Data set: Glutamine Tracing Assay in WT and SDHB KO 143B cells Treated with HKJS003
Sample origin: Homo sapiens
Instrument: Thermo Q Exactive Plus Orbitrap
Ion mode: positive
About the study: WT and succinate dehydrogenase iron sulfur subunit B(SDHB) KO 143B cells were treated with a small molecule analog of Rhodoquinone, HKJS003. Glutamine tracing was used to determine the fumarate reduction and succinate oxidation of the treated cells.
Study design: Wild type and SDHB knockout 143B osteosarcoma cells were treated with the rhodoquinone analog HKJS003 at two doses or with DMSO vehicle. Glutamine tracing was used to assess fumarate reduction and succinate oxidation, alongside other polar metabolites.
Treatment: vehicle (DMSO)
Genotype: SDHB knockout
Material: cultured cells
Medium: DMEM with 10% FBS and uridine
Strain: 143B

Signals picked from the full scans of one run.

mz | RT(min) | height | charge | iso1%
302.071 | 7.71 | 1.2e5 | - | -
162.076 | 7.71 | 9.1e4 | - | -
178.071 | 7.71 | 8.6e4 | - | -
105.045 | 7.71 | 7.9e4 | - | -
179.068 | 7.71 | 4.5e4 | - | -
231.098 | 7.71 | 4.2e4 | - | -
264.054 | 7.71 | 4.1e4 | - | -
209.154 | 7.71 | 4.0e4 | - | -
81.070 | 7.71 | 3.3e4 | - | -
252.108 | 7.74 | 1.6e5 | - | -
222.116 | 7.74 | 9.1e4 | - | -
271.146 | 7.74 | 9.0e4 | - | -
180.087 | 7.74 | 6.8e4 | - | -
85.029 | 7.74 | 4.8e4 | - | -
167.107 | 7.74 | 4.6e4 | - | -
234.097 | 7.74 | 4.4e4 | - | -
355.171 | 7.74 | 4.2e4 | - | -
313.176 | 7.74 | 4.1e4 | - | -
166.123 | 7.74 | 3.9e4 | - | -
145.097 | 7.74 | 3.1e4 | - | -
205.068 | 7.76 | 3.9e5 | - | -
191.103 | 7.76 | 2.3e5 | - | -
180.003 | 7.76 | 1.9e5 | - | -
292.103 | 7.76 | 1.4e5 | - | -
307.026 | 7.76 | 1.2e5 | - | -
136.079 | 7.76 | 1.2e5 | - | -
196.073 | 7.76 | 1.2e5 | - | -
271.133 | 7.76 | 1.1e5 | - | -
221.988 | 7.76 | 1.0e5 | - | -
284.197 | 7.76 | 9.8e4 | - | -
288.153 | 7.76 | 9.4e4 | - | -
211.109 | 7.76 | 9.0e4 | - | -
363.028 | 7.76 | 7.2e4 | - | -
213.094 | 7.76 | 6.8e4 | - | -
230.114 | 7.76 | 4.3e4 | - | -
233.107 | 7.76 | 3.6e4 | - | -
247.140 | 7.78 | 2.9e5 | - | -
311.139 | 7.78 | 2.6e5 | - | -
124.087 | 7.78 | 2.4e5 | - | -
305.070 | 7.78 | 2.4e5 | - | -
304.100 | 7.78 | 2.0e5 | - | -
349.118 | 7.78 | 1.6e5 | - | -
424.115 | 7.78 | 1.6e5 | - | -
205.118 | 7.78 | 1.1e5 | - | -
354.135 | 7.78 | 1.1e5 | - | -
187.108 | 7.78 | 1.0e5 | - | -
219.027 | 7.78 | 8.8e4 | - | -
422.106 | 7.78 | 8.6e4 | - | -
355.131 | 7.78 | 8.4e4 | - | -
428.276 | 7.78 | 8.3e4 | - | -
142.948 | 7.78 | 8.2e4 | - | -
252.988 | 7.78 | 8.0e4 | - | -
233.091 | 7.78 | 7.9e4 | - | -
174.087 | 7.78 | 7.6e4 | - | -
375.117 | 7.78 | 6.2e4 | - | -
282.146 | 7.78 | 6.1e4 | - | -
216.981 | 7.78 | 5.9e4 | - | -
292.036 | 7.78 | 5.6e4 | - | -
114.092 | 7.81 | 4.4e5 | - | -
148.043 | 7.81 | 3.4e5 | - | -
332.095 | 7.81 | 3.4e5 | - | -
310.113 | 7.81 | 3.2e5 | - | -
177.069 | 7.81 | 3.1e5 | - | -
106.087 | 7.81 | 2.4e5 | - | -
274.187 | 7.81 | 2.4e5 | - | -
402.133 | 7.81 | 1.8e5 | - | -
244.079 | 7.81 | 1.6e5 | - | -
407.076 | 7.81 | 1.5e5 | - | -
390.105 | 7.81 | 1.4e5 | - | -
385.004 | 7.81 | 1.1e5 | - | -
354.077 | 7.81 | 1.0e5 | - | -
383.116 | 7.81 | 9.3e4 | - | -
185.165 | 7.81 | 6.8e4 | - | -
317.193 | 7.81 | 6.3e4 | - | -
118.082 | 7.81 | 6.3e4 | - | -
330.929 | 7.81 | 6.2e4 | - | -
272.999 | 7.81 | 5.3e4 | - | -
101.060 | 7.81 | 3.9e4 | - | -
142.048 | 7.83 | 3.1e5 | - | -
252.144 | 7.83 | 3.0e5 | - | -
286.140 | 7.83 | 2.5e5 | - | -
198.043 | 7.83 | 2.1e5 | - | -
140.986 | 7.83 | 1.0e5 | - | -
102.052 | 7.83 | 6.3e4 | - | -
399.250 | 7.83 | 5.3e4 | - | -
186.113 | 7.83 | 4.3e4 | - | -
97.077 | 7.86 | 4.2e5 | - | -
214.067 | 7.86 | 3.8e5 | - | -
246.181 | 7.86 | 3.7e5 | - | -
176.092 | 7.86 | 3.4e5 | - | -
380.151 | 7.86 | 3.4e5 | 1 | 33
146.081 | 7.86 | 3.3e5 | - | -
84.045 | 7.86 | 3.3e5 | - | -
196.064 | 7.86 | 2.6e5 | - | -
214.012 | 7.86 | 2.5e5 | - | -
338.182 | 7.86 | 2.3e5 | - | -
330.097 | 7.86 | 2.0e5 | - | -
251.017 | 7.86 | 1.8e5 | - | -
414.102 | 7.86 | 1.8e5 | - | -
283.075 | 7.86 | 1.8e5 | - | -
